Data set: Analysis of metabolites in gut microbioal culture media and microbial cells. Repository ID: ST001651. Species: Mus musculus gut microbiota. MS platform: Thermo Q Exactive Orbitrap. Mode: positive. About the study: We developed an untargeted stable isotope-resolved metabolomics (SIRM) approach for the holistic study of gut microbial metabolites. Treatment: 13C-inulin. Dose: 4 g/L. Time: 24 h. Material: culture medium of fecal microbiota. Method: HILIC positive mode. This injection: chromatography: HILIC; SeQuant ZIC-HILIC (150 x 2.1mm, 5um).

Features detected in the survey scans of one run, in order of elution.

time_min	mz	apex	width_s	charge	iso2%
6.80	165.004	3.0e6	10	-	-
6.80	456.293	2.0e6	13	-	-
6.80	422.150	1.2e6	10	-	-
6.80	317.092	1.1e6	9	-	-
6.80	363.196	9.3e5	13	-	-
6.83	130.050	6.1e6	17	-	-
6.83	395.177	2.9e6	14	-	-
6.83	397.184	2.2e6	16	-	-
6.83	301.150	1.8e6	16	-	-
6.83	198.098	1.7e6	7	-	-
6.83	270.165	1.7e6	13	-	-
6.83	322.142	1.3e6	11	-	-
6.83	297.057	1.2e6	7	-	-
6.83	350.211	1.1e6	13	-	-
6.85	84.081	3.9e6	16	-	-
6.85	184.108	2.7e6	10	-	-
6.85	226.082	2.6e6	13	-	-
6.85	70.066	2.6e6	7	-	-
6.85	433.174	2.5e6	20	-	-
6.85	348.205	1.5e6	19	-	-
6.85	196.091	1.4e6	9	-	-
6.85	209.055	1.4e6	10	-	-
6.85	118.095	1.3e6	16	-	-
6.85	391.181	9.0e5	6	-	-
6.88	154.063	2.2e6	9	-	-
6.88	153.060	2.1e6	10	-	-
6.88	372.186	2.0e6	7	-	-
6.88	159.113	1.9e6	16	-	-
6.88	118.100	1.5e6	7	-	-
6.88	118.097	1.1e6	17	-	-
6.88	156.070	1.0e6	11	-	-
6.88	285.128	1.0e6	14	-	-
6.88	87.100	9.0e5	7	-	-
6.90	330.165	4.2e6	29	-	-
6.90	152.056	3.4e6	11	-	-
6.90	155.066	3.3e6	10	-	-
6.90	134.099	2.3e6	11	-	-
6.90	272.089	1.8e6	17	-	-
6.90	89.098	1.8e6	14	-	-
6.90	224.128	1.3e6	21	-	-
6.90	336.121	1.2e6	9	-	-
6.90	96.081	1.0e6	10	-	-
6.90	343.197	9.3e5	13	-	-
6.90	192.133	8.6e5	6	-	-
6.92	234.108	1.5e6	11	-	-
6.95	228.072	2.5e6	11	-	-
6.95	374.166	1.2e6	9	-	-
6.95	381.187	1.1e6	26	-	-
6.95	297.002	9.5e5	11	-	-
6.97	115.050	5.2e6	11	-	-
6.97	195.076	4.3e6	16	-	-
6.97	314.046	3.8e6	14	-	-
6.97	136.076	3.3e6	9	-	-
6.97	292.150	3.2e6	11	-	-
6.97	471.284	2.8e6	13	-	-
6.97	286.114	2.4e6	14	-	-
6.97	172.133	1.5e6	16	-	-
6.97	245.076	1.3e6	13	-	-
6.97	198.123	1.1e6	9	-	-
6.97	137.074	1.1e6	11	-	-
6.97	213.098	1.1e6	9	-	-
6.97	240.109	9.0e5	13	-	-
6.99	246.181	7.8e6	17	1	-
6.99	472.288	5.5e6	13	-	-
6.99	720.365	5.1e6	11	1	-
6.99	231.091	4.0e6	14	-	-
6.99	194.081	3.7e6	10	1	14
6.99	216.097	2.0e6	14	-	-
6.99	311.036	1.7e6	11	-	-
6.99	332.192	1.4e6	7	-	-
6.99	313.042	1.0e6	11	-	-
6.99	564.424	9.9e5	10	-	-
6.99	184.060	8.8e5	14	-	-
7.02	118.053	4.2e6	13	-	-
7.02	228.032	1.2e6	9	-	-
7.02	205.118	1.0e6	23	-	-
7.02	194.117	9.2e5	24	-	-
7.02	153.113	9.0e5	11	-	-
7.04	243.149	9.0e5	9	-	-
7.07	132.065	7.6e6	7	-	-
7.07	192.086	2.1e6	17	-	-
7.09	86.061	1.9e6	16	-	-
7.09	74.024	1.5e6	13	-	-
7.09	258.108	9.6e5	14	-	-
7.09	221.092	9.4e5	14	-	-
7.09	176.128	8.4e5	10	-	-
7.11	360.686	5.3e6	10	2	-
7.11	717.285	1.6e6	14	1	-
7.11	229.093	1.4e6	11	-	-
7.11	205.109	1.1e6	16	-	-
7.14	148.042	5.9e6	13	1	3
7.14	203.102	2.3e6	21	1	-
7.14	116.076	1.9e6	11	-	-
7.14	116.064	8.2e5	13	-	-
7.16	385.218	4.8e6	21	1	-
7.16	116.037	1.1e6	16	-	-
7.16	272.052	9.2e5	20	-	-
7.16	114.055	9.1e5	31	-	-
7.16	231.046	8.1e5	17	-	-
7.21	74.079	2.6e6	19	-	-
